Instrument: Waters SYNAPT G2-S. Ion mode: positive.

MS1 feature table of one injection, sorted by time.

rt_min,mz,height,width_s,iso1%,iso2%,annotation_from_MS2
10.62,529.4064,5.7e3,26,-,-,
10.68,467.3718,1.4e4,17,32,-,
10.68,397.3294,1.0e4,17,-,-,
10.68,511.3950,8.9e3,17,-,-,
10.68,419.3735,8.4e3,17,-,-,
10.68,441.3546,6.1e3,17,-,-,
10.68,485.3802,4.4e3,17,-,-,
10.68,621.3752,4.4e3,25,-,-,
10.68,480.4253,3.0e3,21,-,-,
10.77,431.3132,1.4e4,12,-,-,
10.77,447.2869,6.0e3,16,-,-,
10.77,696.5691,4.5e3,21,65,-,
10.77,675.5064,3.0e3,29,-,-,
10.83,702.2127,9.8e4,12,65,49,
10.83,723.1425,6.6e4,12,61,56,
10.83,730.2444,3.6e4,12,68,54,
10.83,707.1680,2.3e4,12,63,53,
10.83,429.0890,1.1e4,12,38,-,
10.83,445.1195,9.6e3,16,45,-,
10.83,673.4994,9.1e3,24,-,-,
10.83,341.0182,8.1e3,17,-,-,
10.83,356.0709,5.9e3,21,-,-,
10.83,207.0324,5.6e3,24,-,-,
10.83,548.4246,5.5e3,12,-,-,
10.83,125.1077,4.6e3,232,-,-,
10.83,223.0642,4.2e3,16,-,-,
10.83,357.0682,4.0e3,21,-,-,
10.83,372.1020,3.7e3,21,-,-,
10.83,266.9991,2.8e3,16,-,-,
10.83,282.0523,2.6e3,29,-,-,
10.89,338.3420,9.2e4,12,-,-,
11.03,312.3265,4.3e4,17,-,-,
11.03,441.2977,1.8e4,22,30,-,
11.03,457.2715,1.1e4,22,-,-,
11.03,577.4468,8.6e3,17,-,-,
11.03,637.4684,3.9e3,22,-,-,
11.03,419.3155,3.8e3,22,-,-,
11.03,703.5055,3.6e3,21,-,-,
11.11,615.4535,4.7e3,13,-,-,
11.11,685.4433,3.5e3,24,48,-,
11.17,505.3894,9.2e3,25,-,-,
11.17,712.5437,2.6e3,34,-,-,
11.25,355.0704,1.1e4,29,-,-,
11.25,371.1022,8.6e3,16,36,-,
11.25,667.4543,4.2e3,16,-,-,
11.25,668.4550,3.5e3,21,-,-,
11.25,683.4302,3.4e3,21,-,-,
11.25,445.1205,3.0e3,16,-,-,
11.25,493.3503,3.0e3,21,-,-,
11.25,609.4485,2.9e3,12,-,-,
11.31,606.4687,7.2e3,17,73,-,
11.37,661.4644,7.4e3,17,-,-,
11.37,677.4391,5.8e3,16,-,-,
11.37,656.5084,3.2e3,21,-,-,
11.37,617.4373,2.7e3,16,-,-,
11.45,829.5289,2.9e4,17,-,-,
11.45,447.4051,4.3e3,17,-,-,
11.45,675.5169,3.8e3,34,-,-,
11.45,508.4582,3.4e3,13,-,-,
11.45,469.3879,3.4e3,17,47,-,
11.45,513.4132,2.9e3,17,-,-,
11.51,776.2323,6.1e4,17,69,60,
11.51,797.1620,3.4e4,13,71,68,
11.51,804.2634,2.1e4,13,73,56,
11.51,781.1877,9.5e3,13,66,56,
11.51,655.4890,8.1e3,25,43,14,
11.51,671.4639,7.4e3,25,36,21,
11.51,615.4977,7.3e3,22,39,-,
11.51,741.1957,2.6e3,17,-,-,
11.51,341.0184,2.6e3,29,-,-,
11.59,611.3640,2.2e4,25,-,-,
11.59,635.4870,6.2e3,22,42,-,
11.59,637.9647,2.8e3,17,64,-,
11.73,653.4742,1.3e4,29,45,-,
11.73,669.4484,1.3e4,25,41,-,
11.73,631.4921,6.7e3,29,42,-,
11.73,279.0938,6.4e3,229,-,-,C18H15OP [M+H]+
11.73,613.4819,4.7e3,34,47,-,
11.73,676.5504,4.2e3,32,56,-,
11.73,687.4581,3.2e3,20,48,-,
11.85,664.5098,5.7e3,16,80,-,
11.93,838.5870,5.1e3,13,54,-,
11.93,843.5434,4.8e3,13,-,-,
12.07,355.2849,3.8e3,17,-,-,
12.13,626.2152,1.4e4,13,-,-,
12.13,647.1440,1.0e4,17,-,-,
12.13,355.0705,8.5e3,17,30,21,
12.13,371.1014,5.7e3,17,-,-,
12.21,693.5305,4.0e3,20,99,-,
12.21,673.4802,3.8e3,32,30,-,
12.21,617.5140,3.2e3,29,47,-,
12.21,764.6326,2.7e3,32,40,-,
12.27,657.5032,3.1e3,34,48,-,
12.33,671.4646,6.1e3,32,46,-,
12.33,655.4895,5.4e3,34,49,-,
12.33,251.0463,2.5e3,20,-,-,
12.55,383.3304,1.5e4,17,-,-,
12.69,483.1786,9.3e3,46,27,19,
12.69,467.2047,6.4e3,46,24,-,
12.69,499.1526,5.3e3,46,27,22,
12.69,445.2225,2.8e3,42,-,-,
12.75,536.1649,4.5e4,17,47,34,
12.75,557.0946,1.0e4,17,56,-,
12.75,281.0515,6.9e3,17,-,-,
12.75,415.0370,3.7e3,17,-,-,
12.89,647.4645,2.8e3,54,44,-,
13.18,125.0828,2.9e3,198,-,-,
13.24,124.0874,1.5e4,203,-,-,
13.24,655.4689,4.3e3,29,39,29,
13.30,103.9560,5.5e4,236,-,-,
13.30,122.0969,3.4e4,16,-,-,
13.30,144.9827,3.3e4,236,-,-,
13.30,105.9542,2.5e4,236,-,-,
13.30,146.9808,1.4e4,236,-,-,
13.30,136.1126,1.4e4,12,-,-,
13.30,122.9249,7.7e3,16,-,-,
13.30,194.1184,3.8e3,24,-,-,
13.30,174.1035,3.2e3,16,-,-,
13.30,187.1241,2.8e3,29,-,-,
13.38,721.1627,1.1e4,12,67,-,
13.38,258.9001,9.9e3,16,-,-,
13.38,213.1393,9.4e3,12,-,-,
13.38,242.9258,8.8e3,16,-,-,
13.38,230.1408,6.7e3,12,-,-,
13.38,701.2343,5.6e3,12,-,-,
13.38,378.8998,5.1e3,12,-,-,
13.38,702.2335,5.0e3,12,-,-,
13.38,188.1184,4.8e3,16,-,-,
13.38,134.0971,4.0e3,12,-,-,
13.38,173.1077,3.9e3,12,-,-,
13.38,446.8873,3.7e3,16,-,-,
13.38,106.9509,3.1e3,16,-,-,
13.38,148.0874,2.5e3,157,-,-,
13.44,337.2734,5.6e3,14,-,-,
13.52,139.9882,6.1e4,17,6,39,
13.52,100.9571,3.6e4,22,7,13,
13.52,124.9647,2.0e4,13,-,-,
13.52,115.9643,1.7e4,20,-,-,
13.52,122.9643,1.1e4,13,-,-,
13.52,755.6192,1.0e4,13,-,-,
13.52,755.8709,8.2e3,13,-,-,
13.52,126.9603,6.9e3,13,-,-,
13.52,117.9600,6.5e3,20,-,-,
13.52,165.9912,6.4e3,13,-,-,
13.52,780.5958,3.9e3,22,-,-,
13.52,137.9646,3.8e3,20,-,-,
13.52,215.8894,3.4e3,17,-,-,
13.52,143.9814,3.2e3,13,-,-,
13.52,140.9618,2.8e3,29,-,-,
13.58,141.9591,1.5e4,49,7,-,
13.58,241.8845,7.8e3,20,18,62,
13.58,213.8893,4.5e3,20,-,-,
13.58,109.9695,3.3e3,25,-,-,
13.66,113.9641,5.4e4,45,-,-,
13.66,111.9687,3.1e3,37,-,-,
13.66,104.0090,3.0e3,32,-,-,
13.72,131.9302,1.1e4,17,-,-,
13.72,133.9284,5.5e3,17,-,-,
